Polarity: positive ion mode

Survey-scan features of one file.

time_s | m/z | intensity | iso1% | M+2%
631 | 138.102 | 1.1e4 | - | -
631 | 150.102 | 8.9e3 | - | -
631 | 111.091 | 2.0e4 | 7 | -
631 | 109.076 | 6.9e3 | - | -
631 | 274.273 | 4.8e3 | - | -
631 | 166.107 | 1.5e4 | - | -
632 | 97.076 | 1.0e4 | - | -
634 | 236.073 | 9.2e3 | 12 | 7
634 | 185.114 | 8.2e3 | - | -
634 | 338.340 | 4.5e3 | 25 | -
635 | 236.070 | 9.6e3 | - | -
635 | 301.075 | 6.6e3 | - | -
635 | 337.103 | 3.2e3 | - | -
635 | 217.104 | 2.1e4 | - | -
635 | 361.235 | 2.0e4 | - | -
635 | 359.239 | 1.6e4 | - | -
635 | 121.966 | 1.5e4 | - | -
635 | 149.931 | 1.1e4 | - | -
635 | 326.875 | 8.8e3 | - | -
635 | 123.963 | 7.2e3 | - | -
635 | 254.138 | 7.0e3 | - | -
635 | 447.902 | 6.7e3 | - | -
635 | 218.148 | 5.9e3 | - | -
635 | 441.296 | 5.3e3 | - | -
635 | 100.112 | 5.2e3 | - | -
635 | 316.929 | 4.4e3 | 18 | -
635 | 62.931 | 4.1e3 | - | -
635 | 243.941 | 3.5e3 | - | -
635 | 425.215 | 3.5e3 | - | -
635 | 517.387 | 3.2e3 | 22 | -
635 | 669.418 | 2.2e4 | 35 | -
635 | 148.087 | 1.3e4 | - | -
635 | 620.435 | 1.2e4 | - | -
635 | 189.114 | 1.0e4 | - | -
635 | 713.444 | 9.8e3 | 33 | -
635 | 254.141 | 6.6e3 | - | -
635 | 191.129 | 5.7e3 | - | -
635 | 162.102 | 5.4e3 | - | -
635 | 177.113 | 5.2e3 | - | -
635 | 190.107 | 4.3e3 | - | -
635 | 175.098 | 3.9e3 | - | -
636 | 872.539 | 2.0e4 | - | -
636 | 110.071 | 9.6e3 | - | -
636 | 213.112 | 6.4e3 | - | -
636 | 432.168 | 2.2e4 | - | -
636 | 816.582 | 2.2e4 | 40 | -
636 | 764.547 | 1.9e4 | - | -
636 | 309.088 | 1.7e4 | - | -
636 | 818.593 | 1.7e4 | - | -
636 | 140.993 | 1.7e4 | - | -
636 | 723.490 | 1.6e4 | - | -
636 | 858.588 | 1.6e4 | - | -
636 | 721.472 | 1.4e4 | - | -
636 | 802.539 | 1.3e4 | - | -
636 | 910.506 | 1.1e4 | - | -
636 | 896.537 | 9.8e3 | - | -
636 | 749.510 | 8.8e3 | - | -
636 | 311.088 | 6.9e3 | - | -
636 | 306.892 | 6.7e3 | - | -
636 | 695.460 | 5.9e3 | - | -
636 | 842.522 | 2.2e4 | 43 | -
636 | 779.553 | 2.1e4 | 60 | -
636 | 870.544 | 1.5e4 | - | -
636 | 257.939 | 1.5e4 | - | -
636 | 793.066 | 1.3e4 | 62 | -
636 | 856.577 | 1.3e4 | 41 | -
636 | 777.547 | 1.2e4 | - | -
636 | 216.950 | 1.1e4 | - | -
636 | 868.531 | 9.6e3 | - | -
636 | 894.538 | 7.4e3 | - | -
636 | 544.337 | 5.4e3 | - | -
636 | 866.512 | 5.3e3 | - | -
636 | 532.377 | 4.6e3 | - | -
636 | 803.522 | 4.6e3 | - | -
636 | 385.281 | 4.1e3 | - | -
636 | 476.312 | 2.0e4 | 29 | -
636 | 502.326 | 1.9e4 | 25 | -
636 | 321.209 | 1.9e4 | - | -
636 | 395.757 | 1.9e4 | 37 | -
636 | 773.615 | 1.9e4 | - | -
636 | 740.524 | 1.8e4 | 40 | -
636 | 343.194 | 1.8e4 | - | -
636 | 477.756 | 1.6e4 | - | -
636 | 425.785 | 1.6e4 | - | -
636 | 838.629 | 1.6e4 | - | -
636 | 404.789 | 1.5e4 | 51 | -
636 | 362.238 | 1.5e4 | - | -
636 | 601.519 | 1.5e4 | 32 | -
636 | 143.981 | 1.5e4 | - | -
636 | 776.552 | 1.4e4 | - | -
636 | 392.280 | 1.4e4 | - | -
636 | 423.769 | 1.3e4 | - | -
636 | 370.749 | 1.2e4 | - | -
636 | 753.543 | 1.2e4 | - | -
636 | 405.790 | 1.2e4 | 65 | -
636 | 490.811 | 1.2e4 | - | -
636 | 797.622 | 1.2e4 | - | -
636 | 331.843 | 1.2e4 | - | -
636 | 394.750 | 1.2e4 | 39 | -
636 | 381.742 | 1.1e4 | 40 | -
636 | 461.804 | 1.1e4 | - | -
636 | 771.613 | 1.1e4 | - | -
636 | 689.559 | 1.0e4 | - | -
636 | 450.731 | 1.0e4 | - | -
636 | 738.525 | 9.8e3 | - | -
636 | 223.990 | 9.3e3 | - | -
636 | 729.583 | 9.2e3 | - | -
636 | 364.261 | 8.7e3 | - | -
636 | 361.272 | 8.4e3 | - | -
636 | 860.612 | 8.3e3 | - | -
636 | 476.750 | 8.3e3 | - | -
636 | 199.951 | 7.9e3 | - | -
636 | 730.523 | 7.6e3 | - | -
636 | 360.220 | 7.5e3 | - | -
636 | 378.746 | 6.8e3 | - | -
636 | 445.819 | 6.7e3 | - | -
636 | 736.588 | 6.5e3 | - | -
636 | 401.285 | 6.1e3 | - | -
636 | 422.765 | 5.6e3 | - | -
636 | 731.598 | 5.6e3 | - | -
636 | 345.208 | 5.4e3 | - | -
636 | 456.756 | 5.2e3 | - | -
636 | 772.062 | 5.2e3 | - | -
636 | 549.486 | 5.1e3 | - | -
636 | 435.305 | 5.0e3 | - | -
636 | 561.524 | 3.9e3 | - | -
637 | 407.755 | 2.1e4 | 51 | -
637 | 575.498 | 2.0e4 | 41 | -
637 | 100.956 | 1.9e4 | - | -
637 | 577.518 | 1.8e4 | 36 | -
637 | 242.913 | 1.6e4 | - | -
637 | 700.523 | 1.5e4 | - | -
637 | 605.551 | 1.5e4 | 36 | -
637 | 625.514 | 1.3e4 | 37 | -
637 | 299.891 | 1.2e4 | - | -
637 | 472.735 | 1.1e4 | - | -
637 | 599.502 | 9.6e3 | 35 | -
637 | 404.258 | 8.1e3 | - | -
637 | 265.900 | 8.1e3 | - | -
637 | 369.741 | 7.5e3 | - | -
637 | 701.538 | 6.5e3 | - | -
637 | 383.756 | 6.5e3 | - | -
637 | 173.929 | 6.2e3 | - | -
637 | 339.288 | 6.0e3 | - | -
637 | 463.260 | 5.7e3 | - | -
637 | 286.896 | 5.6e3 | - | -
637 | 472.231 | 5.5e3 | - | -
637 | 382.752 | 4.8e3 | - | -
637 | 248.900 | 2.0e4 | - | -
637 | 347.817 | 1.9e4 | - | -
637 | 406.751 | 1.1e4 | - | -
637 | 335.165 | 1.1e4 | - | -
637 | 420.763 | 9.1e3 | 62 | -
637 | 485.740 | 7.6e3 | - | -
637 | 360.847 | 7.5e3 | - | -
637 | 135.992 | 6.4e3 | - | -
637 | 359.166 | 5.5e3 | - | -
637 | 363.788 | 5.2e3 | - | -
637 | 925.509 | 4.2e3 | - | -
637 | 202.894 | 4.0e3 | - | -
637 | 269.919 | 3.9e3 | - | -
637 | 124.957 | 1.8e4 | - | -
637 | 303.884 | 1.1e4 | - | -
637 | 167.985 | 1.0e4 | - | -
637 | 434.301 | 6.5e3 | - | -
637 | 417.845 | 4.8e3 | - | -
637 | 94.965 | 4.2e3 | - | -
637 | 490.222 | 3.7e3 | - | -
637 | 376.819 | 3.4e3 | - | -
637 | 170.979 | 3.4e3 | - | -
637 | 494.237 | 3.2e3 | - | -
637 | 190.107 | 3.1e3 | - | -
638 | 138.994 | 2.2e4 | - | -
638 | 369.351 | 9.2e3 | - | -
638 | 951.419 | 5.3e3 | - | -
638 | 184.984 | 5.3e3 | - | -
638 | 955.418 | 4.1e3 | - | -
638 | 225.911 | 1.6e4 | - | -
638 | 126.969 | 1.6e4 | - | -
638 | 133.927 | 1.3e4 | - | -
638 | 259.892 | 1.1e4 | - | -
638 | 163.098 | 1.0e4 | - | -
638 | 108.961 | 7.2e3 | - | -
638 | 155.974 | 6.8e3 | - | -
638 | 238.943 | 6.7e3 | - | -
638 | 279.859 | 5.9e3 | - | -
638 | 371.840 | 5.7e3 | - | -
638 | 117.959 | 4.7e3 | - | -
638 | 969.410 | 4.6e3 | - | -
638 | 197.914 | 4.4e3 | - | -
638 | 69.994 | 4.0e3 | - | -
638 | 227.945 | 3.7e3 | - | -
638 | 359.818 | 3.7e3 | - | -
638 | 100.510 | 3.6e3 | - | -
638 | 304.893 | 3.2e3 | - | -
638 | 276.895 | 1.8e4 | - | -
638 | 259.895 | 1.1e4 | - | -
638 | 91.505 | 1.1e4 | - | -
638 | 278.894 | 1.0e4 | - | -
638 | 277.856 | 9.3e3 | - | -
638 | 99.513 | 8.9e3 | - | -
638 | 186.956 | 7.9e3 | - | -
638 | 90.008 | 6.7e3 | - | -
638 | 243.922 | 5.6e3 | - | -
638 | 282.907 | 4.8e3 | - | -
638 | 213.887 | 4.5e3 | - | -
638 | 201.974 | 4.4e3 | - | -
638 | 266.935 | 3.3e3 | - | -
638 | 295.869 | 3.2e3 | - | -
639 | 184.002 | 1.3e4 | - | -
639 | 98.512 | 1.3e4 | - | -
639 | 195.993 | 4.6e3 | - | -
639 | 88.509 | 4.6e3 | - | -
639 | 204.967 | 3.2e3 | - | -
639 | 378.814 | 3.2e3 | - | -
639 | 68.994 | 1.5e4 | - | -
639 | 125.082 | 1.1e4 | - | -
639 | 156.985 | 7.2e3 | - | -
639 | 149.081 | 6.3e3 | - | -
639 | 294.861 | 4.9e3 | - | -
639 | 245.914 | 4.9e3 | - | -
639 | 262.919 | 4.6e3 | - | -
639 | 154.004 | 4.3e3 | - | -
639 | 101.950 | 3.2e3 | - | -
639 | 149.956 | 6.8e3 | - | -
639 | 280.887 | 4.4e3 | - | -
639 | 167.549 | 3.8e3 | - | -
639 | 72.937 | 3.6e3 | - | -
639 | 127.457 | 3.6e3 | - | -
640 | 136.463 | 6.1e3 | - | -
640 | 256.941 | 5.5e3 | - | -
640 | 189.960 | 3.9e3 | - | -
640 | 61.008 | 7.5e3 | - | -
640 | 114.074 | 1.4e4 | - | -
641 | 112.956 | 1.7e4 | - | -
641 | 176.971 | 1.5e4 | - | -
641 | 392.815 | 1.4e4 | - | -
641 | 118.065 | 1.1e4 | - | -
641 | 275.888 | 1.6e4 | - | -
641 | 244.946 | 6.5e3 | - | -
641 | 321.900 | 3.2e3 | - | -
641 | 211.955 | 3.1e3 | - | -
642 | 325.870 | 4.2e3 | - | -
642 | 223.990 | 4.1e3 | - | -
642 | 73.532 | 3.5e3 | - | -
642 | 82.014 | 5.4e3 | - | -
642 | 211.953 | 3.7e3 | - | -
642 | 240.965 | 3.6e3 | - | -
642 | 241.999 | 3.6e3 | - | -
642 | 254.951 | 3.3e3 | - | -
642 | 315.877 | 3.1e3 | - | -
642 | 372.870 | 4.8e3 | - | -
642 | 241.995 | 3.1e3 | - | -
642 | 123.040 | 1.9e4 | - | -
642 | 236.939 | 8.2e3 | - | -
643 | 297.875 | 8.8e3 | - | -
643 | 257.975 | 6.1e3 | - | -
643 | 169.046 | 4.9e3 | - | -
643 | 272.933 | 8.3e3 | - | -
643 | 208.942 | 2.1e4 | - | -
643 | 237.907 | 7.1e3 | - | -
643 | 257.979 | 5.8e3 | - | -
643 | 56.966 | 3.7e3 | - | -
643 | 168.022 | 3.3e3 | - | -
644 | 226.955 | 4.1e3 | - | -
645 | 148.976 | 7.4e3 | - | -
645 | 282.903 | 3.1e3 | - | -
646 | 199.979 | 3.6e3 | - | -
648 | 302.926 | 5.3e3 | - | -
648 | 199.975 | 3.6e3 | - | -
649 | 320.828 | 3.2e3 | - | -
650 | 234.949 | 4.3e3 | - | -
651 | 231.901 | 4.0e3 | - | -
651 | 272.929 | 4.2e3 | - | -
653 | 257.975 | 4.1e3 | - | -
653 | 295.880 | 3.6e3 | - | -
653 | 259.895 | 1.2e4 | - | -
653 | 218.974 | 7.1e3 | - | -
653 | 246.864 | 5.0e3 | - | -
653 | 318.898 | 6.8e3 | - | -
654 | 334.871 | 5.4e3 | - | -
654 | 261.898 | 4.3e3 | - | -
654 | 166.470 | 3.1e3 | - | -
654 | 231.898 | 3.5e3 | - | -
655 | 152.995 | 5.1e3 | - | -
655 | 234.946 | 4.9e3 | - | -
655 | 279.910 | 3.1e3 | - | -
656 | 145.955 | 3.3e3 | - | -
656 | 217.994 | 3.7e3 | - | -
656 | 288.920 | 3.5e3 | - | -
656 | 252.965 | 3.2e3 | - | -
656 | 298.042 | 3.7e3 | - | -
657 | 336.909 | 6.6e3 | - | -
658 | 190.966 | 3.5e3 | - | -
658 | 195.958 | 5.4e3 | - | -
658 | 323.878 | 4.0e3 | - | -
658 | 279.910 | 3.8e3 | - | -
658 | 155.991 | 6.2e3 | - | -
659 | 352.881 | 3.1e3 | - | -
660 | 88.953 | 2.1e4 | - | -
660 | 198.940 | 1.4e4 | - | -
660 | 498.804 | 1.1e4 | - | -
660 | 77.039 | 7.7e3 | - | -
660 | 100.112 | 7.0e3 | - | -
660 | 350.832 | 6.6e3 | - | -
660 | 368.847 | 6.0e3 | - | -
660 | 229.144 | 4.3e3 | - | -
660 | 480.795 | 3.7e3 | - | -
660 | 187.927 | 3.4e3 | - | -
660 | 307.905 | 4.4e3 | - | -
661 | 142.963 | 8.6e3 | - | -
661 | 231.904 | 3.1e3 | - | -
662 | 112.956 | 5.1e3 | - | -
662 | 234.949 | 4.4e3 | - | -
662 | 257.979 | 4.4e3 | - | -
663 | 236.073 | 1.6e4 | - | -
664 | 260.922 | 5.2e3 | - | -
664 | 254.997 | 4.5e3 | - | -
664 | 305.900 | 7.8e3 | - | -
666 | 255.000 | 4.5e3 | - | -
667 | 236.070 | 1.9e4 | - | -
667 | 195.960 | 6.3e3 | - | -
668 | 155.976 | 4.4e3 | - | -
670 | 248.900 | 4.4e3 | - | -
670 | 217.994 | 3.7e3 | - | -
671 | 236.942 | 5.6e3 | - | -
671 | 255.000 | 5.2e3 | - | -
671 | 144.997 | 3.3e3 | - | -
672 | 145.002 | 3.5e3 | - | -
673 | 278.935 | 3.9e3 | - | -
674 | 195.959 | 6.0e3 | - | -
676 | 232.930 | 4.8e3 | - | -
676 | 279.907 | 4.6e3 | - | -
677 | 217.994 | 3.4e3 | - | -
678 | 254.997 | 5.7e3 | - | -
679 | 219.899 | 3.7e3 | - | -
679 | 217.997 | 3.5e3 | - | -
679 | 216.089 | 3.3e3 | - | -
681 | 257.979 | 7.8e3 | - | -
681 | 219.005 | 6.3e3 | - | -
681 | 217.994 | 3.4e3 | - | -
681 | 112.978 | 3.1e3 | - | -
682 | 274.961 | 3.5e3 | - | -
683 | 257.975 | 8.1e3 | - | -
683 | 274.958 | 3.2e3 | - | -
684 | 216.086 | 3.2e3 | - | -
685 | 338.947 | 4.0e3 | - | -
687 | 357.080 | 3.3e3 | - | -
687 | 126.989 | 3.2e3 | - | -
688 | 272.933 | 3.7e3 | - | -
688 | 239.966 | 3.2e3 | 26 | -
689 | 257.979 | 9.2e3 | - | -
690 | 77.039 | 1.6e4 | - | -
690 | 198.941 | 1.5e4 | - | -
690 | 299.047 | 1.2e4 | - | -
690 | 188.920 | 1.1e4 | - | -
690 | 100.112 | 9.0e3 | - | -
690 | 231.910 | 8.6e3 | - | -
690 | 345.881 | 8.5e3 | - | -
690 | 220.876 | 7.9e3 | - | -
690 | 368.846 | 6.7e3 | - | -
690 | 297.922 | 6.1e3 | - | -
690 | 229.143 | 4.6e3 | - | -
690 | 187.927 | 3.4e3 | - | -
693 | 155.980 | 3.1e3 | - | -
694 | 231.904 | 3.2e3 | - | -
695 | 236.939 | 4.3e3 | - | -
696 | 220.166 | 3.2e3 | - | -
696 | 257.979 | 9.1e3 | - | -
697 | 231.907 | 3.4e3 | - | -
698 | 255.945 | 9.7e3 | - | -
698 | 274.961 | 4.1e3 | - | -
700 | 271.916 | 8.3e3 | - | -
700 | 236.936 | 4.0e3 | - | -
701 | 255.945 | 9.2e3 | - | -
701 | 169.045 | 3.9e3 | - | -
701 | 155.977 | 3.3e3 | - | -
701 | 220.169 | 3.4e3 | - | -
704 | 169.048 | 4.1e3 | - | -
705 | 236.939 | 4.2e3 | - | -
707 | 255.945 | 9.3e3 | - | -
708 | 220.166 | 3.3e3 | - | -
709 | 231.907 | 3.8e3 | - | -
711 | 274.961 | 4.1e3 | - | -
711 | 231.904 | 3.6e3 | - | -
711 | 239.969 | 3.6e3 | - | -
713 | 220.166 | 3.5e3 | 14 | -
714 | 239.966 | 3.7e3 | - | -
717 | 274.961 | 4.1e3 | - | -
